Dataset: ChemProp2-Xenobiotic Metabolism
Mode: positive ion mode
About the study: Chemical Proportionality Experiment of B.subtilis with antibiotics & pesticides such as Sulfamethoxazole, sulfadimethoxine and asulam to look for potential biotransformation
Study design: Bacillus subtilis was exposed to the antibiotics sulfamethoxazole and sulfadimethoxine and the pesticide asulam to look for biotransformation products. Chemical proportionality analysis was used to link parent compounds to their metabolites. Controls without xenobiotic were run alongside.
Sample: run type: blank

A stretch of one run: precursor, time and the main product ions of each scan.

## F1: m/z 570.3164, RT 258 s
132.0553 : 999 / 74.0971 : 771 / 134.0522 : 269 / 96.0786 : 169 / 183.1621 : 137 / 205.1436 : 95 / 421.1548 : 71 / 128.9415 : 59 / 102.0889 : 57

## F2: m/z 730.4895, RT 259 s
183.1624 : 999 / 74.0971 : 973 / 185.1592 : 175 / 147.1856 : 148 / 292.2275 : 61 / 403.2898 : 36 / 401.2921 : 29 / 294.2243 : 24

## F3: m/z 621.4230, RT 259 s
74.0971 : 999 / 183.1624 : 558 / 185.1593 : 122 / 147.1857 : 105

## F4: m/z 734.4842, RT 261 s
74.0971 : 999 / 183.1624 : 481 / 185.1594 : 449 / 147.1856 : 112 / 220.0308 : 78 / 294.2224 : 37 / 184.1656 : 32 / 545.0152 : 31 / 523.6141 : 29 / 514.6600 : 28 / 75.1000 : 26

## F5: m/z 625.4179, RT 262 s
74.0971 : 999 / 185.1594 : 356 / 183.1622 : 242 / 147.1862 : 94 / 220.9373 : 77 / 220.9604 : 58

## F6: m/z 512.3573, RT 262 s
74.0971 : 999 / 183.1626 : 268 / 185.1596 : 108 / 147.1858 : 46 / 220.2558 : 41 / 69.0671 : 37 / 176.0174 : 34 / 268.7123 : 34 / 63.9259 : 30

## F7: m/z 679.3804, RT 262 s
132.0552 : 999 / 74.0971 : 563 / 183.1630 : 218 / 134.0520 : 174 / 205.1439 : 164 / 241.1211 : 94 / 96.0788 : 92 / 350.1862 : 81 / 352.1808 : 79 / 243.1179 : 63 / 185.1583 : 62 / 303.3403 : 46 / 147.1847 : 45 / 403.0294 : 39 / 409.7002 : 36

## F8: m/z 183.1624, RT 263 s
74.0971 : 999 / 113.9640 : 168 / 131.9743 : 103 / 57.0706 : 102 / 155.1180 : 57 / 159.9693 : 52 / 72.9378 : 42 / 70.0659 : 39 / 138.1282 : 32 / 113.0714 : 28 / 155.9750 : 27 / 56.9429 : 26 / 127.1230 : 24 / 141.9586 : 20

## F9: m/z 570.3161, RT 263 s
132.0554 : 999 / 74.0970 : 820 / 134.0524 : 254 / 205.1447 : 109 / 183.1624 : 106 / 96.0789 : 100 / 205.0539 : 56 / 303.3224 : 51 / 331.9549 : 51

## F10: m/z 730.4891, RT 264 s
74.0971 : 999 / 183.1624 : 906 / 185.1593 : 187 / 147.1856 : 133 / 292.2287 : 51 / 401.2921 : 26 / 294.2249 : 24 / 403.2917 : 20

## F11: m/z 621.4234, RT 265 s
74.0971 : 999 / 183.1625 : 503 / 185.1594 : 115 / 147.1858 : 99

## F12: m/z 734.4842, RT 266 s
74.0970 : 999 / 185.1595 : 495 / 183.1624 : 489 / 147.1859 : 108 / 75.1003 : 35 / 294.2249 : 31 / 57.0517 : 28

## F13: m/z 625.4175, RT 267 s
74.0971 : 999 / 185.1595 : 352 / 183.1622 : 251 / 147.1854 : 82 / 184.1655 : 42 / 89.9173 : 35 / 123.8561 : 32 / 326.9223 : 31

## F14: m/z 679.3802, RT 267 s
132.0553 : 999 / 74.0971 : 567 / 183.1621 : 198 / 134.0524 : 172 / 205.1443 : 145 / 241.1200 : 144 / 96.0786 : 86 / 350.1861 : 78 / 243.1193 : 68 / 303.3227 : 63 / 352.1839 : 59 / 185.1588 : 56 / 176.1030 : 46 / 62.9545 : 45 / 152.9305 : 45 / 244.0808 : 44 / 117.9101 : 43

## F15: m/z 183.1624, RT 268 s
74.0971 : 999 / 113.9640 : 172 / 105.0339 : 153 / 57.0706 : 94 / 131.9743 : 89 / 155.1178 : 51 / 159.9695 : 47 / 72.9378 : 46 / 70.0657 : 40 / 138.1281 : 31 / 127.1234 : 29 / 141.9584 : 21 / 56.9429 : 21

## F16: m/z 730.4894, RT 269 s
74.0971 : 999 / 183.1625 : 844 / 185.1594 : 197 / 147.1857 : 126 / 292.2274 : 51 / 403.2906 : 27

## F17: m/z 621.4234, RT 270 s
74.0971 : 999 / 183.1624 : 563 / 185.1594 : 117 / 147.1855 : 99

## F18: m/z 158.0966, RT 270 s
158.0965 : 999 / 125.0027 : 715 / 97.0081 : 200 / 106.9924 : 188 / 78.9976 : 82 / 72.0815 : 71 / 113.0601 : 66 / 148.0189 : 53 / 102.0914 : 26 / 55.9350 : 21 / 130.0083 : 20 / 57.0704 : 15

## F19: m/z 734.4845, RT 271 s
74.0971 : 999 / 185.1596 : 506 / 183.1625 : 467 / 147.1855 : 99 / 220.0676 : 95 / 303.3228 : 37 / 75.1002 : 36 / 184.1656 : 32 / 294.2252 : 31 / 476.4072 : 30 / 349.9879 : 27 / 127.1302 : 26 / 136.0195 : 26 / 131.9221 : 26 / 229.1185 : 24

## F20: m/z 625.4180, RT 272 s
74.0971 : 999 / 185.1589 : 340 / 183.1623 : 233 / 147.1852 : 114 / 547.7296 : 43 / 75.1004 : 40 / 418.8466 : 34 / 184.9577 : 33 / 335.0157 : 33 / 215.1153 : 33 / 67.8962 : 31 / 482.8295 : 30 / 58.9237 : 30

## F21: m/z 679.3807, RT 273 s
132.0553 : 999 / 74.0971 : 632 / 183.1624 : 259 / 134.0520 : 206 / 241.1212 : 162 / 205.1442 : 154 / 96.0787 : 107 / 352.1786 : 83 / 243.1189 : 81 / 303.3312 : 61 / 350.1899 : 56 / 291.9156 : 45

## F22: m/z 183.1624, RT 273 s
74.0971 : 999 / 113.9641 : 176 / 131.9744 : 105 / 57.0706 : 94 / 105.0339 : 83 / 159.9691 : 47 / 155.1183 : 45 / 72.9377 : 40 / 138.1277 : 39 / 70.0658 : 34 / 141.9586 : 26 / 127.1229 : 25 / 113.0709 : 23 / 155.9746 : 21

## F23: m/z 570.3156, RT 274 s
132.0551 : 999 / 74.0970 : 868 / 134.0524 : 309 / 183.1618 : 166 / 96.0789 : 157 / 205.1442 : 98 / 201.2330 : 61 / 159.8310 : 54 / 133.0745 : 54

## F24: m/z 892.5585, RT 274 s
183.1627 : 999 / 74.0971 : 607 / 401.2933 : 218 / 403.2896 : 165 / 185.1594 : 137 / 147.1860 : 128 / 292.2280 : 79 / 329.0301 : 69 / 69.9778 : 59 / 782.6194 : 51

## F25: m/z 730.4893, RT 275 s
74.0971 : 999 / 183.1624 : 852 / 185.1592 : 170 / 147.1857 : 146 / 292.2286 : 44 / 401.2958 : 25

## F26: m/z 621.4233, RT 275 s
74.0971 : 999 / 183.1624 : 557 / 185.1595 : 126 / 147.1860 : 110 / 222.2176 : 22

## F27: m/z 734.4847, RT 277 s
74.0971 : 999 / 183.1625 : 495 / 185.1593 : 442 / 147.1859 : 117 / 184.1664 : 41 / 294.2256 : 37 / 75.1004 : 37 / 71.0861 : 29 / 223.2834 : 29 / 425.0035 : 25

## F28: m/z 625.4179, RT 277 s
74.0971 : 999 / 185.1594 : 381 / 183.1628 : 218 / 217.7807 : 181 / 147.1854 : 98 / 217.7551 : 63 / 303.3163 : 57 / 533.6526 : 46 / 517.9841 : 44 / 421.2867 : 36 / 266.0014 : 36 / 60.9217 : 35 / 224.9786 : 35

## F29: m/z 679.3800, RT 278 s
132.0553 : 999 / 74.0971 : 527 / 134.0520 : 207 / 183.1620 : 205 / 205.1435 : 176 / 241.1207 : 149 / 352.1828 : 82 / 243.1184 : 78 / 350.1845 : 73 / 96.0786 : 73 / 670.2396 : 56 / 122.0545 : 49

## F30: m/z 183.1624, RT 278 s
74.0970 : 999 / 113.9639 : 174 / 131.9743 : 105 / 57.0706 : 81 / 159.9692 : 51 / 72.9378 : 51 / 155.1176 : 49 / 70.0658 : 36 / 105.0339 : 32 / 138.1278 : 32 / 127.1232 : 27 / 141.9588 : 26 / 113.0714 : 23 / 90.9482 : 21 / 155.9752 : 20

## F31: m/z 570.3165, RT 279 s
132.0551 : 999 / 74.0971 : 802 / 134.0518 : 186 / 96.0788 : 148 / 205.1440 : 96

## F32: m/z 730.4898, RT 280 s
74.0971 : 999 / 183.1624 : 864 / 185.1593 : 181 / 147.1860 : 123 / 292.2288 : 45 / 401.2932 : 24

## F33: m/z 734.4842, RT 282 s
74.0971 : 999 / 183.1623 : 599 / 185.1594 : 552 / 147.1854 : 117 / 294.2244 : 66 / 184.1668 : 46 / 335.1066 : 38 / 140.9977 : 38 / 67.8842 : 36

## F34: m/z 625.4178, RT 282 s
74.0971 : 999 / 185.1593 : 272 / 183.1618 : 222 / 147.1858 : 120 / 445.3139 : 68 / 394.8900 : 53 / 75.1007 : 49 / 140.0538 : 46 / 371.6962 : 44

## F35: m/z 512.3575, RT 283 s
74.0971 : 999 / 183.1622 : 229 / 218.9722 : 200 / 303.3238 : 58 / 185.1596 : 55 / 70.8794 : 39

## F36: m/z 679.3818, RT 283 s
132.0554 : 999 / 74.0971 : 698 / 183.1622 : 222 / 134.0524 : 167 / 241.1207 : 139 / 205.1448 : 99 / 96.0789 : 86 / 243.1179 : 85 / 352.1868 : 74 / 477.7168 : 70 / 462.6662 : 62 / 349.1800 : 58 / 147.1870 : 57 / 524.8036 : 57 / 510.6645 : 56

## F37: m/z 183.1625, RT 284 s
74.0971 : 999 / 113.9640 : 197 / 131.9745 : 121 / 57.0706 : 97 / 155.1185 : 55 / 159.9693 : 45 / 72.9378 : 40 / 70.0658 : 37 / 138.1282 : 36 / 127.1234 : 30 / 155.9750 : 24 / 141.9589 : 23 / 56.9430 : 23 / 113.0716 : 22 / 105.0338 : 21

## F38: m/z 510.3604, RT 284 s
74.0971 : 999 / 183.1626 : 291 / 147.1851 : 98 / 303.3164 : 64 / 390.3347 : 61 / 260.9808 : 57 / 179.1271 : 53

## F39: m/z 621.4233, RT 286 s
74.0971 : 999 / 183.1625 : 521 / 185.1591 : 115 / 147.1856 : 101 / 222.2232 : 32

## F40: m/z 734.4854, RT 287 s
74.0971 : 999 / 183.1626 : 473 / 185.1595 : 433 / 147.1858 : 121 / 220.2433 : 114 / 75.1005 : 48 / 358.2210 : 46 / 184.1666 : 46 / 522.4012 : 44

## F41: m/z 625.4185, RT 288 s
74.0971 : 999 / 185.1596 : 340 / 183.1628 : 251 / 147.1856 : 110 / 316.1639 : 58 / 562.7980 : 57 / 117.9620 : 57

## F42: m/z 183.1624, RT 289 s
74.0971 : 999 / 113.9640 : 270 / 131.9745 : 155 / 57.0706 : 83 / 159.9694 : 71 / 155.1182 : 65 / 72.9378 : 55 / 70.0658 : 49 / 138.1276 : 47 / 90.9483 : 28 / 141.9590 : 27 / 127.1230 : 27 / 56.9429 : 26 / 86.0969 : 24 / 154.9908 : 22

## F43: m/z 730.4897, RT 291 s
74.0971 : 999 / 183.1624 : 787 / 185.1597 : 157 / 147.1857 : 132 / 292.2292 : 54 / 403.2922 : 29 / 401.2941 : 27 / 184.1666 : 22 / 294.2259 : 22

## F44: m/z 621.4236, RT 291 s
74.0971 : 999 / 183.1625 : 498 / 185.1600 : 114 / 147.1860 : 83 / 222.2184 : 39

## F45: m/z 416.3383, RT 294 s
74.0971 : 999 / 57.0707 : 85 / 350.0649 : 66 / 286.1447 : 63

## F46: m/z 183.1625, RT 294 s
74.0971 : 999 / 113.9641 : 420 / 131.9746 : 255 / 57.0707 : 101 / 159.9693 : 99 / 72.9378 : 96 / 155.1181 : 71 / 70.0658 : 59 / 141.9588 : 58 / 56.9430 : 52 / 138.1280 : 48 / 90.9484 : 38 / 127.1232 : 33 / 154.9905 : 32 / 105.0337 : 29 / 97.9690 : 28 / 155.9751 : 27 / 113.0715 : 25 / 86.0971 : 24

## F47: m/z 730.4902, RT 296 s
74.0970 : 999 / 183.1623 : 969 / 185.1592 : 186 / 147.1855 : 170 / 292.2290 : 45 / 401.2931 : 36 / 130.0008 : 23

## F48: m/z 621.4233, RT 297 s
74.0971 : 999 / 183.1626 : 465 / 185.1593 : 109 / 147.1856 : 74 / 221.9357 : 33 / 550.3210 : 22 / 221.9147 : 21 / 621.4241 : 20

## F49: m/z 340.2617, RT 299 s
74.0971 : 999 / 98.9847 : 409 / 57.0707 : 120 / 155.0472 : 40 / 211.1088 : 26

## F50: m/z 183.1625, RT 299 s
74.0971 : 999 / 113.9641 : 633 / 131.9745 : 377 / 159.9691 : 167 / 72.9378 : 146 / 57.0705 : 94 / 141.9588 : 77 / 90.9483 : 68 / 155.1180 : 67 / 56.9431 : 63 / 70.0658 : 62 / 154.9905 : 51 / 97.9690 : 44 / 138.1276 : 44 / 113.0710 : 34 / 155.9746 : 34 / 127.1231 : 32 / 132.9589 : 28 / 105.0338 : 27 / 86.0971 : 22 / 99.0558 : 20

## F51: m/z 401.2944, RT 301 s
74.0971 : 999 / 187.1122 : 112 / 183.1623 : 103 / 218.0128 : 64 / 147.1854 : 36
